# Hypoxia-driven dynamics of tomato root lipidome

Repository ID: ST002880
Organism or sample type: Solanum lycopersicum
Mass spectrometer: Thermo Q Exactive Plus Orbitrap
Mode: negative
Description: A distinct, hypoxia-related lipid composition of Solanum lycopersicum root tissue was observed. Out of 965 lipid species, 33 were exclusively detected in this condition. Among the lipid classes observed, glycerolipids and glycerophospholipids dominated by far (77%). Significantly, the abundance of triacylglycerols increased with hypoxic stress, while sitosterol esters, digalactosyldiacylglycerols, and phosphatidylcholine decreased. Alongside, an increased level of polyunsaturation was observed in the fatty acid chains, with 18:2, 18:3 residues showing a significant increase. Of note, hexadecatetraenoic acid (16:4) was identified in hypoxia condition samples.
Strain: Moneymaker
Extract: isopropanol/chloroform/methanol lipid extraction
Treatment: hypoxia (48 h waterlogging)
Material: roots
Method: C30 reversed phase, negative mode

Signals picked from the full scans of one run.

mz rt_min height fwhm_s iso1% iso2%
214.851 25.75 1.1e5 13 - -
127.039 25.75 9.7e4 36 - -
180.859 25.75 7.9e4 15 - -
868.680 25.75 7.7e4 6 - -
193.854 25.75 5.5e4 13 - -
112.980 25.78 2.1e5 36 - -
333.856 25.81 5.0e4 10 - -
643.179 25.83 7.5e4 10 - -
197.963 25.89 5.2e5 8 - -
180.972 25.89 3.0e5 8 - -
899.698 25.89 2.3e5 8 55 -
170.832 25.89 2.3e5 10 - -
154.973 25.89 2.0e5 7 - -
163.839 25.89 1.9e5 10 - -
165.836 25.89 1.7e5 11 - -
241.856 25.89 1.6e5 8 - -
168.835 25.89 1.6e5 8 - -
195.024 25.89 1.4e5 8 - -
280.898 25.89 1.1e5 10 - -
251.885 25.89 1.0e5 11 - -
190.859 25.89 9.9e4 11 - -
172.829 25.89 9.9e4 10 - -
243.853 25.89 9.7e4 8 - -
246.852 25.89 9.0e4 8 - -
173.868 25.89 8.6e4 8 - -
264.934 25.89 7.9e4 7 - -
314.097 25.89 7.4e4 8 - -
329.902 25.89 7.2e4 20 - -
129.878 25.89 7.0e4 10 - -
320.060 25.89 6.9e4 8 - -
131.875 25.89 6.6e4 8 - -
175.865 25.89 6.0e4 10 - -
139.907 25.89 6.0e4 8 - -
167.833 25.89 5.4e4 7 - -
250.847 25.89 5.3e4 8 - -
332.827 25.89 5.3e4 18 - -
192.855 25.89 5.2e4 24 - -
293.049 25.89 5.0e4 20 - -
260.916 25.91 1.2e5 26 - -
856.680 25.94 1.2e5 7 - -
731.635 25.97 3.0e5 8 59 -
239.060 26.00 3.0e5 6 - -
313.079 26.00 2.1e5 6 - -
165.040 26.00 2.0e5 6 - -
223.028 26.00 1.0e5 8 - -
639.572 26.00 9.7e4 6 - -
667.604 26.02 2.1e5 8 59 -
145.050 26.05 5.1e5 542 8 -
113.023 26.05 3.2e5 21 - -
271.016 26.05 2.3e5 8 - -
597.189 26.05 1.8e5 20 40 -
112.997 26.05 1.1e5 8 - -
319.873 26.05 9.1e4 18 - -
294.950 26.05 7.2e4 20 - -
112.991 26.05 6.1e4 70 - -
105.018 26.05 5.7e4 366 - -
437.206 26.08 1.7e5 18 26 -
176.912 26.10 5.4e4 74 - -
212.849 26.13 3.4e5 23 - -
209.849 26.13 2.2e5 23 - -
210.848 26.13 2.1e5 26 - -
208.848 26.13 1.8e5 13 - -
214.846 26.13 1.3e5 21 - -
180.859 26.13 1.3e5 13 - -
174.860 26.13 7.0e4 16 - -
213.847 26.13 5.2e4 13 - -
193.854 26.13 5.0e4 23 - -
134.893 26.16 5.1e5 15 - -
214.851 26.16 1.6e5 13 - -
136.890 26.16 1.5e5 28 - -
211.850 26.16 1.0e5 24 - -
194.853 26.16 6.1e4 20 - -
179.859 26.16 4.9e4 13 - -
112.980 26.19 2.2e5 28 - -
206.850 26.19 2.1e5 16 - -
196.854 26.19 7.5e4 15 - -
135.894 26.19 5.6e4 29 - -
190.855 26.19 5.4e4 10 - -
882.696 26.21 1.0e5 7 - -
178.858 26.21 7.5e4 16 - -
336.856 26.21 6.3e4 26 - -
195.810 26.21 5.1e4 11 - -
101.923 26.24 5.2e4 37 - -
913.714 26.29 3.6e5 7 64 22
239.060 26.29 2.0e5 7 - -
313.079 26.29 1.4e5 7 - -
165.040 26.29 1.3e5 7 - -
228.905 26.29 1.1e5 31 - -
112.945 26.32 1.9e5 26 - -
887.698 26.35 1.2e5 7 69 -
112.980 26.40 2.2e5 33 - -
112.946 26.40 2.1e5 20 - -
113.024 26.40 1.8e5 7 - -
112.998 26.46 7.6e4 26 - -
384.935 26.46 4.9e4 8 - -
154.973 26.48 4.0e5 8 - -
165.836 26.48 4.0e5 11 - -
195.024 26.48 2.8e5 8 - -
168.835 26.48 2.6e5 10 - -
261.914 26.48 2.5e5 47 - -
264.934 26.48 2.3e5 8 - -
183.897 26.48 2.0e5 8 - -
173.868 26.48 2.0e5 8 - -
241.856 26.48 1.9e5 11 - -
172.829 26.48 1.8e5 10 - -
129.878 26.48 1.7e5 8 - -
175.865 26.48 1.3e5 7 - -
246.852 26.48 1.1e5 11 - -
243.853 26.48 1.1e5 11 - -
131.875 26.48 1.1e5 8 - -
167.833 26.48 1.1e5 10 - -
127.036 26.48 8.9e4 7 - -
329.902 26.48 8.5e4 10 - -
139.907 26.48 7.9e4 10 - -
174.828 26.48 7.8e4 8 - -
144.027 26.48 7.2e4 8 - -
397.889 26.48 7.1e4 10 - -
185.894 26.48 7.0e4 8 - -
125.891 26.48 6.0e4 8 - -
136.871 26.48 5.1e4 10 - -
220.877 26.51 5.3e5 33 - -
219.878 26.51 5.3e5 29 - -
216.879 26.51 5.0e5 28 - -
190.888 26.51 3.4e5 29 - -
163.839 26.51 3.4e5 11 - -
224.880 26.51 3.3e5 28 - -
221.878 26.51 3.1e5 28 - -
184.889 26.51 2.4e5 15 - -
188.887 26.51 2.2e5 47 - -
223.028 26.51 2.2e5 8 - -
192.890 26.51 1.4e5 28 - -
293.049 26.51 1.3e5 10 - -
251.885 26.51 1.2e5 15 - -
320.060 26.51 9.8e4 10 - -
190.928 26.51 5.4e4 173 - -
239.060 26.54 5.5e5 7 - -
313.079 26.54 3.9e5 7 - -
165.040 26.54 3.5e5 7 - -
158.892 26.54 1.0e5 33 - -
190.859 26.54 9.3e4 50 - -
192.856 26.54 6.5e4 28 - -
113.023 26.57 2.5e5 16 - -
146.897 26.57 5.1e4 46 - -
913.714 26.59 2.5e5 7 60 -
113.024 26.65 1.4e5 11 - -
643.179 26.65 5.0e4 10 - -
407.169 26.67 1.6e5 24 - -
546.192 26.67 5.3e4 8 - -
239.060 26.73 3.2e5 8 - -
313.079 26.73 2.2e5 8 - -
165.040 26.76 1.7e5 8 - -
223.028 26.76 1.0e5 8 - -
505.427 26.76 5.4e4 18 - -
927.730 26.78 2.6e5 10 73 20
695.635 26.78 7.0e4 7 72 -
112.945 26.81 2.0e5 24 - -
112.998 26.81 8.1e4 28 - -
138.018 26.84 3.4e5 212 - -
113.023 26.86 3.0e5 16 - -
915.730 26.86 2.6e5 7 56 -
112.980 26.89 2.0e5 65 - -
111.007 26.89 5.8e4 31 - -
336.856 26.89 4.9e4 24 - -
271.016 26.92 3.7e5 23 - -
213.910 26.92 1.2e5 28 - -
313.079 26.94 1.8e5 6 - -
165.040 26.94 1.7e5 6 - -
186.887 26.97 1.3e5 16 - -
314.097 26.97 1.2e5 31 - -
187.888 27.00 2.3e5 16 - -
161.893 27.00 1.2e5 16 - -
928.733 27.00 9.8e4 8 - -
799.698 27.03 2.2e5 6 63 -
243.853 27.03 1.2e5 15 - -
397.889 27.03 6.9e4 13 - -
131.875 27.03 6.2e4 10 - -
154.973 27.05 3.9e5 13 - -
170.832 27.05 3.3e5 15 - -
195.024 27.05 3.1e5 13 - -
163.839 27.05 3.0e5 11 - -
165.836 27.05 2.9e5 11 - -
241.856 27.05 2.1e5 15 - -
264.934 27.05 2.0e5 10 - -
189.888 27.05 1.3e5 44 - -
173.868 27.05 1.1e5 10 - -
320.060 27.05 1.1e5 13 - -
293.049 27.05 1.0e5 15 - -
129.878 27.05 9.2e4 11 - -
167.833 27.05 9.1e4 13 - -
144.027 27.05 8.7e4 11 - -
175.865 27.05 8.7e4 10 - -
170.943 27.05 7.5e4 10 - -
129.975 27.05 6.6e4 13 - -
127.036 27.05 6.1e4 11 - -
239.060 27.11 4.3e5 7 - -
313.079 27.11 3.1e5 7 - -
165.040 27.11 2.4e5 7 - -
223.028 27.11 1.4e5 7 - -
314.078 27.11 6.1e4 5 - -
104.640 27.13 5.5e4 7 - -
